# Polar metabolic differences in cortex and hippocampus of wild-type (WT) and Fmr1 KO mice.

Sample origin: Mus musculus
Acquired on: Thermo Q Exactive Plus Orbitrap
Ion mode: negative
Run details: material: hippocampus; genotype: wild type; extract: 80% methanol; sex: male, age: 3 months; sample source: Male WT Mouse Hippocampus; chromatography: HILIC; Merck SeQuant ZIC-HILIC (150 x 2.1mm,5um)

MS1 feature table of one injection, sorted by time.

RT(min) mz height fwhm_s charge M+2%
0.04 223.073 5.1e4 3 - -
0.18 143.107 3.3e5 6 - -
0.18 121.028 2.3e5 10 - -
0.23 91.029 4.9e5 4 - -
0.23 148.051 3.5e5 9 1 -
0.23 105.045 3.2e5 41 - -
0.23 118.040 3.2e5 10 - -
0.23 92.024 3.0e5 9 - -
0.23 136.050 2.7e5 6 - -
0.23 147.067 2.5e5 9 - -
0.23 110.035 1.4e5 10 - -
0.23 134.071 1.1e5 9 - -
0.23 96.055 1.0e5 10 - -
0.23 184.062 9.0e4 9 - -
0.23 111.055 8.9e4 9 - -
0.23 158.046 8.9e4 7 - -
0.23 135.030 8.4e4 6 - -
0.23 152.046 7.6e4 7 - -
0.23 108.038 7.4e4 16 - -
0.23 158.071 7.4e4 9 - -
0.23 164.082 6.8e4 10 - -
0.23 138.030 6.4e4 9 - -
0.23 162.078 6.4e4 10 - -
0.23 228.089 6.2e4 3 - -
0.23 160.062 5.9e4 7 - -
0.23 94.003 5.5e4 7 - -
0.25 89.023 4.5e5 38 - -
0.28 124.050 1.0e5 13 - -
0.38 118.040 3.1e5 23 - -
0.38 150.066 1.8e5 13 - -
0.38 225.089 9.9e4 4 1 -
0.38 119.060 8.0e4 31 - -
0.38 89.013 7.2e4 18 - -
0.38 158.035 5.0e4 7 - -
0.38 155.035 5.0e4 9 - -
0.40 129.091 2.9e5 6 - -
0.50 143.107 3.6e5 20 - -
0.52 136.050 2.0e5 31 - -
0.52 124.050 1.5e5 19 - -
0.52 212.094 7.2e4 29 - -
0.55 112.984 1.3e5 31 - -
0.60 82.028 2.0e5 7 - -
0.62 76.969 5.2e5 6 - -
0.74 90.008 1.9e5 4 - -
0.77 91.029 2.8e5 12 - -
0.79 129.091 2.8e5 6 - -
0.81 76.969 5.3e5 16 - -
0.86 132.056 5.8e5 10 - -
0.86 130.040 2.4e5 10 - -
0.86 90.008 2.2e5 36 - -
0.86 131.035 2.1e5 13 - -
0.86 82.028 2.1e5 26 - -
0.96 129.091 2.7e5 12 - -
0.98 143.107 3.5e5 13 - -
0.98 121.028 2.5e5 25 - -
1.06 132.056 5.8e5 12 - -
1.06 131.035 2.3e5 13 - -
1.06 198.078 1.0e5 26 - -
1.06 161.082 5.8e4 22 - -
1.06 156.056 5.5e4 16 - -
1.06 214.073 4.9e4 20 - -
1.15 92.024 1.9e5 28 - -
1.15 133.051 1.8e5 22 - -
1.15 159.067 1.7e5 26 - -
1.15 147.067 1.5e5 23 - -
1.15 186.078 1.5e5 26 - -
1.15 122.035 1.3e5 23 - -
1.15 172.062 9.5e4 26 - -
1.15 177.077 9.2e4 23 - -
1.15 149.046 8.8e4 25 - -
1.15 138.066 7.6e4 13 - -
1.15 173.046 6.8e4 20 - -
1.15 161.046 6.0e4 18 - -
1.15 134.071 5.7e4 23 - -
1.15 150.030 5.7e4 12 - -
1.15 158.046 5.6e4 19 - -
1.15 164.046 5.0e4 16 - -
1.16 225.089 5.3e4 6 - -
1.18 109.039 5.8e5 25 - -
1.18 145.051 4.1e5 28 1 -
1.18 120.056 2.9e5 26 1 -
1.18 82.028 2.6e5 16 - -
1.18 121.051 2.3e5 23 - -
1.18 148.051 2.2e5 28 1 -
1.18 82.040 1.7e5 25 - -
1.18 107.043 1.7e5 28 - -
1.18 163.062 1.7e5 28 - -
1.18 175.062 1.3e5 28 - -
1.18 189.077 9.4e4 23 - -
1.18 210.078 7.0e4 19 - -
1.18 165.077 6.7e4 20 - -
1.18 200.094 6.1e4 22 - -
1.18 119.024 6.0e4 19 - -
1.20 143.107 3.6e5 12 - -
1.25 89.023 4.4e5 36 - -
1.25 118.040 2.4e5 15 - -
1.25 136.050 1.4e5 12 - -
1.25 213.089 9.2e4 18 - -
1.25 187.062 7.7e4 26 - -
1.25 216.089 6.6e4 18 - -
1.33 132.056 4.0e5 6 - -
1.38 441.263 1.8e5 12 - -
1.40 781.479 5.3e5 10 - -
1.40 878.499 4.2e5 9 1 36
1.40 793.515 2.7e5 10 - -
1.40 855.504 2.6e5 10 1 -
1.40 794.514 2.3e5 7 - -
1.40 462.257 2.1e5 8 2 -
1.40 753.448 2.1e5 7 - -
1.40 89.729 2.0e5 6 - -
1.40 390.745 1.8e5 12 2 -
1.40 750.483 1.6e5 9 - -
1.40 535.400 1.5e5 10 - -
1.40 848.557 1.4e5 6 - -
1.40 474.361 1.4e5 10 - -
1.40 460.243 1.3e5 4 - -
1.40 779.465 1.2e5 6 - -
1.40 463.265 4.2e5 9 1 -
1.40 403.753 4.0e5 8 - -
1.40 402.745 3.7e5 10 2 -
1.40 474.258 3.6e5 10 2 -
1.40 534.263 2.7e5 10 1 -
1.40 449.250 2.0e5 11 2 -
1.40 511.356 1.7e5 9 - -
1.40 451.453 1.6e5 11 1 -
1.40 430.758 1.0e5 6 - -
1.40 605.376 1.0e5 10 1 -
1.40 391.753 9.9e4 9 - -
1.40 426.745 9.3e4 7 - -
1.40 438.440 8.0e4 4 - -
1.40 486.257 7.2e4 7 - -
1.40 485.249 6.2e4 6 - -
1.40 518.268 6.0e4 4 - -
1.40 451.416 5.9e4 6 - -
1.40 472.950 4.9e4 6 - -
1.42 489.277 5.6e5 7 1 -
1.42 98.508 5.4e5 13 - -
1.42 89.618 5.1e5 9 - -
1.42 860.593 4.8e5 10 1 -
1.42 904.620 3.9e5 34 - -
1.42 95.282 3.8e5 10 - -
1.42 362.714 3.7e5 11 2 -
1.42 782.499 3.6e5 10 - -
1.42 440.762 3.6e5 9 1 -
1.42 769.504 3.3e5 9 1 -
1.42 507.369 3.2e5 7 1 -
1.42 821.541 3.0e5 11 - -
1.42 423.751 3.0e5 12 2 -
1.42 92.726 2.9e5 10 - -
1.42 98.172 2.7e5 9 - -
1.42 435.288 2.7e5 13 - -
1.42 909.551 2.7e5 10 1 -
1.42 876.589 2.4e5 11 1 -
1.42 485.282 2.3e5 9 1 -
1.42 95.393 1.9e5 6 - -
1.42 797.536 1.9e5 10 - -
1.42 409.405 1.8e5 10 1 -
1.42 866.519 1.8e5 11 - -
1.42 734.499 1.6e5 7 - -
1.42 898.510 1.6e5 9 - -
1.42 90.060 1.6e5 7 - -
1.42 409.311 1.6e5 10 1 -
1.42 933.536 1.6e5 7 - -
1.42 773.535 1.5e5 6 - -
1.42 92.950 1.4e5 9 - -
1.42 169.086 1.4e5 7 - -
1.42 887.609 1.4e5 6 - -
1.42 446.331 1.4e5 7 - -
1.42 949.529 1.4e5 7 1 -
1.42 459.231 1.3e5 12 - -
1.42 91.507 1.2e5 9 - -
1.42 98.738 1.1e5 4 - -
1.42 725.427 8.8e4 7 - -
1.42 411.268 8.4e4 7 - -
1.42 89.394 7.3e4 7 - -
1.42 641.091 3.8e5 7 1 24
1.42 423.421 1.9e5 9 1 -
1.42 367.358 1.8e5 9 - -
1.42 381.374 1.8e5 11 1 -
1.42 577.233 1.4e5 11 - -
1.42 353.343 1.3e5 11 - -
1.42 544.291 1.2e5 7 - -
1.42 450.256 1.0e5 9 - -
1.42 329.047 1.0e5 7 - -
1.42 658.903 1.0e5 3 - -
1.42 596.472 9.9e4 6 - -
1.42 569.290 9.7e4 7 - -
1.42 535.283 9.6e4 7 - -
1.42 349.242 9.5e4 9 - -
1.42 469.309 8.9e4 7 - -
1.42 365.737 8.4e4 6 - -
1.42 507.478 7.9e4 7 - -
1.42 264.140 7.7e4 7 - -
1.42 677.435 7.1e4 9 - -
1.42 342.698 6.8e4 6 - -
1.42 455.280 6.2e4 4 - -
1.42 426.341 5.6e4 6 - -
1.42 409.369 5.5e4 7 - -
1.42 450.468 5.5e4 4 - -
1.42 493.463 5.2e4 6 - -
1.44 341.196 4.9e5 19 - -
1.44 721.504 3.4e5 14 1 -
1.44 758.499 3.0e5 10 1 -
1.44 312.299 2.8e5 13 - -
1.44 585.329 2.7e5 11 - -
1.44 378.745 2.5e5 6 - -
1.44 784.515 2.4e5 11 - -
1.44 339.327 2.4e5 14 - -
1.44 98.395 2.2e5 8 - -
1.44 432.756 2.1e5 8 2 -
1.44 854.498 2.1e5 11 - -
1.44 463.767 2.0e5 10 - -
1.44 917.540 1.8e5 10 - -
1.44 438.746 1.8e5 7 2 -
1.44 87.394 1.7e5 11 - -
1.44 404.255 1.7e5 12 - -
1.44 871.535 1.7e5 11 - -
1.44 127.075 1.6e5 7 - -
1.44 367.231 1.6e5 9 - -
1.44 395.389 1.5e5 7 - -
1.44 439.746 1.5e5 6 - -
1.44 84.503 1.5e5 7 - -
1.44 462.205 1.4e5 13 - -
1.44 901.545 1.2e5 7 - -
1.44 98.619 1.2e5 9 - -
1.44 852.579 1.2e5 6 - -
1.44 355.322 1.1e5 11 - -
1.44 461.249 1.0e5 7 - -
1.44 513.251 9.2e4 6 - -
1.44 476.266 8.9e4 6 - -
1.44 486.184 8.4e4 6 - -
1.44 402.248 8.2e4 7 - -
1.45 321.211 5.1e5 18 1 -
1.45 499.270 4.4e5 10 - -
1.45 690.905 4.1e5 11 2 -
1.45 353.216 3.4e5 14 1 -
1.45 483.275 3.3e5 11 - -
1.45 589.365 2.7e5 16 2 -
1.45 433.215 2.7e5 12 - -
1.45 473.311 2.1e5 7 - -
1.45 410.767 1.5e5 7 - -
1.45 465.468 1.4e5 9 - -
1.45 501.235 1.4e5 8 - -
1.45 479.484 1.3e5 6 - -
1.45 417.241 1.3e5 14 - -
1.45 437.436 1.3e5 13 - -
1.45 583.316 1.2e5 7 - -
1.45 448.751 9.3e4 9 - -
1.45 310.312 9.0e4 8 - -
1.45 460.743 8.5e4 6 - -
1.45 366.745 8.4e4 10 - -
1.45 423.384 8.2e4 7 - -
1.45 433.272 8.0e4 7 - -
1.45 521.531 7.8e4 6 - -
1.45 431.260 6.6e4 7 - -
1.45 367.216 6.1e4 7 - -
1.45 412.234 4.9e4 6 - -
1.47 187.097 3.2e5 11 - -
1.47 406.270 2.3e5 10 - -
1.47 296.296 2.0e5 21 - -
1.47 783.503 1.7e5 9 - -
1.47 427.322 1.6e5 11 - -
1.47 381.338 1.1e5 6 - -
1.47 373.245 9.8e4 9 - -
1.47 419.278 3.6e5 13 2 -
1.47 475.263 3.4e5 11 - -
1.47 529.245 2.1e5 13 - -
1.47 483.227 2.1e5 10 1 -
1.47 519.273 1.7e5 11 2 -
1.47 689.898 1.5e5 7 2 -
1.47 586.332 1.3e5 8 - -
1.47 478.499 1.3e5 8 - -
1.47 435.151 1.2e5 7 - -
1.47 346.693 1.0e5 5 - -
1.47 507.515 1.0e5 13 - -
1.47 463.289 8.9e4 9 - -
1.47 351.221 6.6e4 7 - -
1.47 546.320 5.8e4 9 - -
1.49 497.744 5.9e5 12 1 -
1.49 370.279 4.7e5 16 - -
1.49 109.039 4.6e5 8 - -
1.49 802.440 3.1e5 4 - -
1.49 590.311 2.4e5 20 - -
1.49 496.234 2.3e5 5 2 -
1.49 419.257 2.3e5 13 - -
1.49 406.776 1.9e5 11 - -
1.49 325.311 1.8e5 17 - -
1.49 359.154 1.5e5 16 - -
1.49 409.273 1.4e5 8 - -
1.49 284.251 1.3e5 6 - -
1.49 164.079 1.3e5 10 - -
1.49 331.264 1.3e5 12 - -
1.49 255.363 9.4e4 3 - -
1.49 285.222 9.3e4 8 - -
1.49 449.267 9.2e4 7 - -
1.49 461.682 7.5e4 4 - -
1.50 608.321 4.3e5 18 - -
1.50 563.281 3.2e5 8 2 -
1.50 390.268 3.0e5 20 - -
1.50 342.247 1.8e5 17 - -
1.50 562.521 1.8e5 10 - -
1.50 636.352 1.4e5 9 - -
1.50 283.239 1.3e5 6 - -
1.50 383.353 1.2e5 14 - -
1.50 381.247 1.1e5 12 - -
1.50 493.499 1.0e5 10 - -
1.51 165.040 3.2e5 16 - -
1.51 477.226 3.2e5 12 2 -
1.51 965.519 3.0e5 7 - -
1.51 297.280 2.9e5 19 - -
1.51 697.357 2.5e5 25 - -
1.51 105.045 2.4e5 6 - -
1.51 91.029 2.1e5 6 - -
1.51 733.906 2.1e5 7 - -
1.51 513.738 1.9e5 8 - -
1.51 305.248 1.5e5 18 - -
1.51 887.610 1.1e5 6 - -
1.51 475.697 1.1e5 7 - -
1.51 282.281 8.9e4 10 - -
1.52 461.735 3.0e5 16 2 -
1.52 407.257 2.5e5 12 - -
1.52 303.657 1.4e5 4 - -
1.52 435.206 1.4e5 7 - -
1.52 463.210 1.2e5 10 - -
1.52 484.278 1.1e5 10 - -
1.52 317.139 1.0e5 6 - -
1.52 280.167 9.6e4 7 - -
1.54 937.477 5.2e5 8 2 -
1.54 509.289 5.2e5 21 1 -
1.54 294.651 4.0e5 12 2 -
1.54 120.056 3.0e5 7 - -
1.54 757.917 2.9e5 11 2 -
1.54 261.646 2.5e5 16 - -
1.54 774.542 2.1e5 10 - -
1.54 485.683 2.0e5 14 - -
1.54 802.943 1.9e5 10 - -
1.54 341.188 1.8e5 8 - -
1.54 506.531 1.6e5 8 - -
1.54 121.039 1.6e5 6 - -
1.54 134.035 1.5e5 6 - -
1.54 283.422 1.5e5 7 - -
1.54 104.278 1.3e5 6 - -
1.54 407.279 1.0e5 10 - -
1.54 321.219 1.0e5 10 - -
1.54 81.658 1.0e5 7 - -
1.54 457.749 9.8e4 6 - -
1.54 555.273 3.8e5 21 - -
1.54 353.199 2.7e5 24 - -
1.54 564.536 2.6e5 11 1 -
1.54 371.281 1.5e5 23 - -
1.54 489.243 1.1e5 10 - -
1.54 433.332 9.8e4 6 - -
1.56 283.277 5.7e5 16 - -
1.56 766.541 4.2e5 35 - -
1.56 952.499 2.7e5 13 2 -
1.56 152.995 2.4e5 16 - -
1.56 746.513 2.3e5 13 - -
1.56 85.827 1.8e5 13 - -
1.56 307.195 1.7e5 20 - -
1.56 87.618 1.3e5 17 - -
1.56 342.199 1.3e5 10 - -
1.56 104.334 1.2e5 7 - -
1.56 625.320 9.7e4 8 - -
1.56 381.231 8.3e4 10 - -
1.57 309.174 5.0e5 17 - -
1.57 513.235 2.7e5 10 - -
1.57 337.184 2.4e5 21 - -
1.57 609.324 1.6e5 17 - -
1.57 483.728 1.5e5 8 - -
1.59 255.251 5.0e5 14 - -
1.59 270.252 5.0e5 20 - -
1.59 362.237 4.4e5 17 - -
1.59 255.275 3.2e5 4 - -
1.59 255.211 3.1e5 18 - -
1.59 338.136 2.1e5 14 - -
1.59 814.559 2.0e5 6 - -
1.59 103.501 1.6e5 7 - -
1.59 299.159 1.4e5 8 - -
1.59 532.277 1.3e5 17 - -
1.59 557.300 5.7e5 25 1 -
1.59 255.101 3.1e5 13 - -
1.59 323.190 2.3e5 20 - -
1.59 457.247 2.0e5 17 - -
1.59 534.562 1.3e5 6 - -
1.59 673.481 1.1e5 10 - -
1.61 255.215 6.0e5 20 - -
1.61 917.730 4.6e5 8 3 -
1.61 255.189 3.9e5 17 - -
1.61 612.655 2.8e5 7 - -
1.61 70.816 2.6e5 24 - -
1.61 255.203 2.6e5 6 - -
1.61 255.271 2.5e5 6 - -
1.61 918.234 2.3e5 7 - -
1.61 388.253 2.1e5 23 - -
1.61 791.547 2.1e5 16 - -
1.61 337.205 2.0e5 20 - -
1.61 767.543 1.9e5 8 - -
1.61 310.177 1.3e5 7 - -
1.61 341.270 1.5e5 17 - -
1.61 556.277 1.3e5 14 - -
